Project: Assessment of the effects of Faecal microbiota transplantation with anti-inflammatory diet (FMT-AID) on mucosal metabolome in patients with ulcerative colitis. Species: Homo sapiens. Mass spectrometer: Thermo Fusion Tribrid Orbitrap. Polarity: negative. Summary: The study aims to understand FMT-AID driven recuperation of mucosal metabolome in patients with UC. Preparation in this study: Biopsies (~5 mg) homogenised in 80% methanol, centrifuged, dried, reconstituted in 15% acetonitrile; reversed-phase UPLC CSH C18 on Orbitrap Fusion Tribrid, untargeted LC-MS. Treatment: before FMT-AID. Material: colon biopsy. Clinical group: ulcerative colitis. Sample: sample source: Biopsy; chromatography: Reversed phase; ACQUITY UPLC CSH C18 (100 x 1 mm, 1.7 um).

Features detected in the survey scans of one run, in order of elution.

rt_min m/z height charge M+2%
0.08 91.0129 4.1e4 - -
0.11 384.9356 6.4e3 - -
0.11 401.8823 6.2e3 - -
0.14 98.9642 7.0e3 - -
0.17 90.9946 3.3e4 - -
0.17 138.8600 8.4e3 - -
0.20 396.8912 9.5e3 - -
0.20 266.8729 6.9e3 - -
0.20 193.9322 6.5e3 - -
0.20 118.0589 6.4e3 - -
0.20 102.0276 5.6e3 - -
0.23 151.0611 6.2e3 - -
0.23 193.0870 5.7e3 - -
0.23 176.9339 5.6e3 - -
0.26 218.8538 1.3e4 - -
0.26 315.8641 8.2e3 - -
0.26 150.9162 6.5e3 - -
0.26 139.0148 5.8e3 - -
0.26 240.8709 4.7e3 - -
0.29 129.9362 9.5e4 - -
0.29 260.9165 5.5e4 - -
0.29 328.9038 3.0e4 - -
0.29 257.8567 1.4e4 - -
0.29 165.8943 1.1e4 - -
0.29 130.9364 1.1e4 - -
0.29 200.8808 8.3e3 - -
0.29 171.9317 7.8e3 - -
0.29 314.8740 7.2e3 - -
0.29 152.9253 7.1e3 - -
0.29 100.9258 7.0e3 - -
0.29 455.8212 6.8e3 - -
0.29 108.9355 6.4e3 - -
0.29 147.9468 6.3e3 - -
0.29 392.8698 6.0e3 - -
0.29 286.9699 5.4e3 - -
0.32 303.9137 9.9e4 - -
0.32 309.8565 4.5e4 - -
0.32 307.8907 4.0e4 - -
0.32 275.9188 3.7e4 - -
0.32 163.8973 3.2e4 - -
0.32 119.9074 2.2e4 - -
0.32 311.8520 1.9e4 - -
0.32 174.9263 1.8e4 - -
0.32 116.9420 1.2e4 - -
0.32 387.8340 9.7e3 - -
0.32 216.8537 9.4e3 - -
0.32 241.8999 8.7e3 - -
0.32 136.8944 8.0e3 - -
0.32 211.9082 6.1e3 - -
0.35 118.9267 5.0e4 - -
0.35 236.9266 2.2e4 - -
0.35 136.8916 1.4e4 - -
0.35 350.8586 1.0e4 - -
0.35 306.8592 7.9e3 - -
0.35 259.0226 6.9e3 - -
0.35 340.8596 6.5e3 - -
0.35 197.0819 6.1e3 - -
0.38 261.8511 6.4e4 1 -
0.38 353.8961 5.7e4 - -
0.38 91.0052 4.2e4 - -
0.38 356.8307 3.5e4 - -
0.38 112.9989 2.2e4 - -
0.38 291.8651 2.1e4 - -
0.38 329.8386 1.8e4 - -
0.38 348.8592 1.7e4 - -
0.38 390.8745 1.5e4 - -
0.38 268.8686 1.2e4 - -
0.38 194.9058 1.1e4 - -
0.38 445.8314 7.8e3 - -
0.38 307.8961 7.4e3 - -
0.38 220.8492 6.7e3 - -
0.38 286.9123 6.6e3 - -
0.38 342.8551 5.9e3 - -
0.41 114.9339 8.9e4 - -
0.41 352.8538 8.0e4 - -
0.41 257.9138 5.9e4 - -
0.41 184.9159 4.7e4 - -
0.41 236.9296 4.5e4 - -
0.41 99.9256 4.4e4 - -
0.41 371.9011 4.4e4 - -
0.41 322.8869 3.0e4 - -
0.41 102.9334 2.8e4 - -
0.41 420.8413 2.6e4 - -
0.41 311.8336 2.4e4 - -
0.41 377.8439 1.7e4 - -
0.41 241.8920 1.5e4 - -
0.41 385.8677 1.3e4 - -
0.41 359.8526 1.2e4 - -
0.41 324.8589 1.2e4 - -
0.41 443.8655 1.2e4 - -
0.41 439.8886 1.0e4 - -
0.41 488.8287 9.4e3 - -
0.41 427.8587 9.1e3 - -
0.41 278.8534 8.3e3 - -
0.41 235.9333 8.0e3 - -
0.41 301.9183 7.6e3 - -
0.41 286.8414 7.4e3 - -
0.41 327.8594 7.4e3 - -
0.41 146.9312 7.0e3 - -
0.41 505.8359 6.1e3 - -
0.44 134.8945 4.2e4 - -
0.44 145.9235 2.6e4 - -
0.44 90.9956 1.1e4 - -
0.44 287.9056 9.0e3 - -
0.44 160.9354 8.8e3 - -
0.44 142.9289 8.7e3 - -
0.44 117.9189 8.4e3 - -
0.44 213.8877 7.7e3 - -
0.47 365.8840 5.9e4 - -
0.47 275.8799 4.8e4 - -
0.47 229.8743 4.5e4 - -
0.47 215.8685 4.1e4 - -
0.47 246.8865 3.7e4 - -
0.47 135.9018 3.0e4 - -
0.47 291.8838 2.9e4 - -
0.47 116.9208 2.7e4 - -
0.47 101.9336 2.6e4 - -
0.47 98.9390 1.1e4 - -
0.47 219.8455 9.8e3 - -
0.47 168.0302 6.1e3 - -
0.50 304.9141 1.0e5 - -
0.50 197.9024 6.9e4 - -
0.50 132.9810 6.3e4 - -
0.50 227.8944 4.5e4 - -
0.50 264.9271 3.6e4 - -
0.50 199.8995 2.3e4 - -
0.50 174.9606 1.1e4 - -
0.53 341.9468 6.5e4 - -
0.53 102.9885 5.8e4 - -
0.53 114.9886 5.6e4 - -
0.53 440.8863 4.7e4 - -
0.56 173.0067 1.0e5 - -
0.56 296.9511 9.1e4 - -
0.56 258.9176 8.9e4 - -
0.56 326.9023 7.3e4 - -
0.59 157.0118 6.6e4 - -
0.59 112.9713 2.5e4 - -
0.61 298.8806 9.3e4 - -
0.61 145.0981 8.8e4 - -
0.67 164.9570 3.1e4 - -
0.70 173.5391 1.2e5 - -
0.70 131.0349 9.6e4 - -
0.70 258.0754 8.9e4 - -
0.70 400.0417 7.1e4 - -
0.70 130.0509 5.8e4 - -
0.73 267.0081 1.1e5 - -
0.73 204.9425 1.0e5 - -
0.73 178.0183 1.0e5 - -
0.73 168.9888 9.3e4 - -
0.73 161.9355 6.4e4 - -
0.73 190.9983 4.8e4 - -
0.76 161.0260 1.2e5 - -
0.76 220.9430 1.1e5 - -
0.76 266.0884 1.1e5 - -
0.76 247.0573 9.0e4 - -
0.76 115.0207 7.5e4 - -
0.76 159.0105 7.2e4 - -
0.79 301.0445 1.1e5 - -
0.79 96.9867 1.1e5 - -
0.79 85.0293 9.0e4 - -
0.79 302.0648 5.9e4 - -
0.79 220.0827 5.8e4 - -
0.79 303.0490 4.8e4 - -
0.79 585.0775 4.4e4 - -
0.79 253.0503 4.1e4 - -
0.79 83.0137 4.1e4 - -
0.79 462.9622 3.3e4 - -
0.82 201.0349 1.1e5 - -
0.82 259.0143 8.8e4 - -
0.82 258.0387 7.8e4 - -
0.82 233.0070 7.6e4 - -
0.82 480.1125 6.5e4 - -
0.82 358.0659 6.5e4 - -
0.82 342.0710 5.8e4 - -
0.82 293.0281 5.1e4 - -
0.82 98.9838 4.0e4 - -
0.85 344.0755 1.2e5 - -
0.85 207.8368 1.2e5 - -
0.85 241.0120 1.1e5 - -
0.85 353.0900 1.1e5 - -
0.85 149.0454 1.1e5 - -
0.85 372.0815 9.7e4 - -
0.85 98.9737 9.6e4 - -
0.85 223.0461 7.9e4 - -
0.85 365.0490 7.0e4 - -
0.85 96.9798 6.7e4 - -
0.85 523.0580 6.1e4 - -
0.85 202.9962 5.6e4 - -
0.85 353.0535 5.3e4 - -
0.85 259.0677 5.2e4 - -
0.85 390.0810 5.1e4 - -
0.85 500.1261 4.3e4 - -
0.85 103.0035 3.6e4 - -
0.85 642.1665 3.5e4 - -
0.85 194.9758 2.9e4 - -
0.85 178.9402 2.8e4 - -
0.85 518.1367 2.4e4 - -
0.85 527.1022 2.3e4 - -
0.85 257.0071 2.0e4 - -
0.88 383.0470 1.2e5 - -
0.88 126.9801 1.1e5 - -
0.88 361.0179 1.0e5 - -
0.88 319.0437 1.0e5 - -
0.88 99.0086 9.6e4 - -
0.88 161.0626 8.0e4 - -
0.88 379.0284 6.5e4 - -
0.88 441.0695 6.2e4 - -
0.88 585.1444 5.5e4 - -
0.88 197.0394 5.1e4 - -
0.88 386.9738 5.1e4 - -
0.88 245.0071 5.1e4 - -
0.88 426.0576 4.5e4 - -
0.88 327.0936 4.0e4 - -
0.88 194.9413 4.0e4 - -
0.88 431.0364 3.4e4 - -
0.88 261.0019 3.3e4 - -
0.88 496.0033 3.1e4 - -
0.88 439.0496 3.1e4 - -
0.88 167.9972 3.1e4 - -
0.88 90.9939 2.8e4 - -
0.88 194.9423 2.7e4 - -
0.88 333.8954 1.6e4 - -
0.91 390.9005 1.2e5 - -
0.91 196.9508 9.6e4 - -
0.91 617.0297 8.0e4 - -
0.91 504.0528 7.3e4 - -
0.91 228.9936 7.1e4 - -
0.91 137.8917 7.1e4 - -
0.91 552.9536 6.6e4 - -
0.91 273.0384 6.2e4 - -
0.91 270.9862 5.3e4 - -
0.91 424.9659 4.4e4 - -
0.91 132.9234 4.4e4 - -
0.91 391.0280 4.3e4 - -
0.91 484.9870 4.3e4 - -
0.91 294.9279 3.9e4 - -
0.91 173.0092 3.2e4 - -
0.91 421.0392 3.0e4 - -
0.91 508.1077 2.5e4 - -
0.91 169.8336 2.4e4 - -
0.91 356.9257 2.2e4 - -
0.91 290.0105 2.0e4 - -
0.91 145.9235 1.9e4 - -
0.91 152.0023 1.8e4 - -
0.91 672.9130 1.5e4 - -
0.94 549.0632 1.2e5 1 -
0.94 208.9622 1.1e5 - -
0.94 412.8824 1.0e5 - -
0.94 476.9584 9.9e4 - -
0.94 288.9875 9.6e4 - -
0.94 364.9447 9.4e4 - -
0.94 560.0792 9.2e4 1 -
0.94 394.9550 8.8e4 - -
0.94 358.9479 6.8e4 - -
0.94 574.9355 6.0e4 - -
0.94 259.0308 6.0e4 - -
0.94 266.9586 5.7e4 - -
0.94 250.9728 5.6e4 - -
0.94 260.9336 5.4e4 - -
0.94 268.9834 5.3e4 - -
0.94 280.9835 4.6e4 - -
0.94 197.8951 4.5e4 - -
0.94 388.0652 4.3e4 - -
0.94 368.9993 4.1e4 - -
0.94 290.0883 3.9e4 - -
0.94 159.9652 3.9e4 - -
0.94 417.0206 3.6e4 - -
0.94 343.0202 3.2e4 - -
0.94 167.8366 3.1e4 - -
0.94 181.9001 2.9e4 - -
0.94 310.9940 2.9e4 - -
0.94 268.9162 2.6e4 - -
0.94 158.9253 2.6e4 - -
0.94 298.9267 2.2e4 - -
0.94 146.9619 1.9e4 - -
0.94 330.8705 1.7e4 - -
0.94 383.8089 1.6e4 - -
0.94 348.9497 1.5e4 - -
0.97 110.9756 8.5e4 - -
0.97 371.0151 6.6e4 - -
0.97 356.9922 6.0e4 - -
0.97 438.9815 5.6e4 - -
0.97 96.9675 5.4e4 - -
0.97 381.8118 5.1e4 - -
0.97 296.9690 4.6e4 - -
0.97 143.9703 3.3e4 - -
0.97 396.8875 3.1e4 - -
0.97 399.0099 2.9e4 - -
0.97 326.0650 2.8e4 - -
0.97 236.0236 2.4e4 - -
0.97 190.9517 2.4e4 - -
0.97 306.9393 2.3e4 - -
0.97 557.0083 2.3e4 - -
0.97 639.0116 2.1e4 - -
0.97 124.9913 2.0e4 - -
0.97 138.8899 2.0e4 - -
0.97 579.0737 1.5e4 - -
0.97 779.0830 1.5e4 - -
0.97 176.8958 1.5e4 - -
0.97 132.9495 1.3e4 - -
1.00 333.0274 1.2e5 - -
1.00 701.1921 1.1e5 1 29
1.00 132.9001 1.0e5 - -
1.00 259.8083 9.7e4 - -
1.00 259.0145 8.1e4 - -
1.00 159.0105 6.7e4 - -
1.00 350.0414 6.6e4 - -
1.00 118.9483 6.3e4 - -
1.00 356.9903 4.7e4 - -
1.00 133.0180 4.2e4 - -
1.00 382.0312 3.2e4 - -
1.00 321.8086 2.9e4 - -
1.00 365.8168 2.7e4 - -
1.00 505.0731 2.1e4 - -
1.00 303.8166 2.0e4 - -
1.00 267.0118 1.9e4 - -
1.00 305.8136 1.7e4 - -
1.00 558.9409 1.6e4 - -
1.00 284.9783 1.4e4 - -
1.03 303.0125 1.1e5 - -
1.03 252.9733 1.1e5 - -
1.03 71.0137 9.9e4 - -
1.03 333.0227 8.3e4 - -
1.03 363.0336 6.4e4 - -
1.03 214.9963 6.3e4 - -
1.03 221.9025 5.2e4 - -
1.03 304.1152 4.3e4 - -
1.03 423.0545 4.3e4 - -
1.03 350.9502 4.1e4 - -
1.03 434.0706 3.9e4 - -
1.03 232.9396 3.6e4 - -
1.03 343.0520 3.2e4 - -
1.03 321.0231 3.1e4 - -
1.03 445.8877 2.7e4 - -
1.03 460.9634 2.3e4 - -
1.03 925.2459 1.8e4 - -
1.05 133.0171 1.1e5 - -
1.05 133.0307 9.7e4 - -
1.05 257.8792 7.9e4 - -
1.05 132.9967 7.3e4 - -
1.05 357.0710 5.6e4 - -
1.05 259.8763 4.9e4 - -
1.05 259.0161 3.6e4 - -
1.05 80.9825 2.7e4 - -
1.08 148.0437 1.1e5 - -
1.08 350.1095 1.1e5 - -
1.08 116.0716 7.3e4 - -
1.08 136.0281 6.9e4 - -
1.08 116.0352 6.1e4 - -
1.08 217.0133 4.9e4 - -
1.08 211.0014 4.1e4 - -
1.08 153.0193 4.0e4 - -
1.08 169.0142 3.0e4 - -
1.08 289.0370 2.8e4 - -
1.08 295.8529 2.5e4 - -
1.08 409.0386 2.1e4 - -
1.08 443.0459 1.8e4 - -
1.11 294.9992 9.5e4 - -
1.14 257.8114 1.0e5 - -
1.14 144.9234 8.2e4 - -
1.14 319.8115 4.3e4 - -
1.14 459.0677 4.2e4 - -
1.14 252.9054 3.4e4 - -
1.14 261.8054 3.0e4 - -
1.14 268.8704 2.4e4 - -
1.17 297.0147 1.2e5 - -
1.17 125.0010 5.8e4 - -
1.17 307.0480 4.9e4 - -
1.17 198.9180 4.0e4 - -
1.17 89.0224 3.1e4 - -
1.17 258.9748 2.8e4 - -
1.17 136.8927 2.3e4 - -
1.17 318.9603 1.8e4 - -
1.17 296.9692 1.8e4 - -
1.17 287.9581 1.6e4 - -
1.17 408.9920 1.5e4 - -
1.17 126.9222 1.3e4 - -
1.20 161.0262 1.0e5 - -
1.20 233.0082 8.0e4 - -
1.20 411.0561 4.7e4 - -
1.20 89.0332 4.6e4 - -
1.20 114.0243 4.5e4 - -
1.20 152.0231 4.3e4 - -
1.20 152.9958 2.9e4 - -
1.20 151.0297 2.6e4 - -
1.20 362.9865 2.6e4 - -
1.20 160.0299 2.2e4 - -
1.20 126.9981 2.1e4 - -
1.20 541.0347 2.1e4 - -
1.20 383.8876 1.9e4 - -
1.20 333.8953 1.7e4 - -
1.20 310.9789 1.6e4 - -
1.20 152.0022 1.5e4 - -
1.20 349.0549 1.2e4 - -
1.23 80.9167 6.8e4 - -
1.23 151.0046 1.8e4 - -
1.23 281.0198 1.3e4 - -
1.23 192.9700 1.2e4 - -
1.23 124.9243 1.2e4 - -
1.26 78.9187 6.1e4 - -
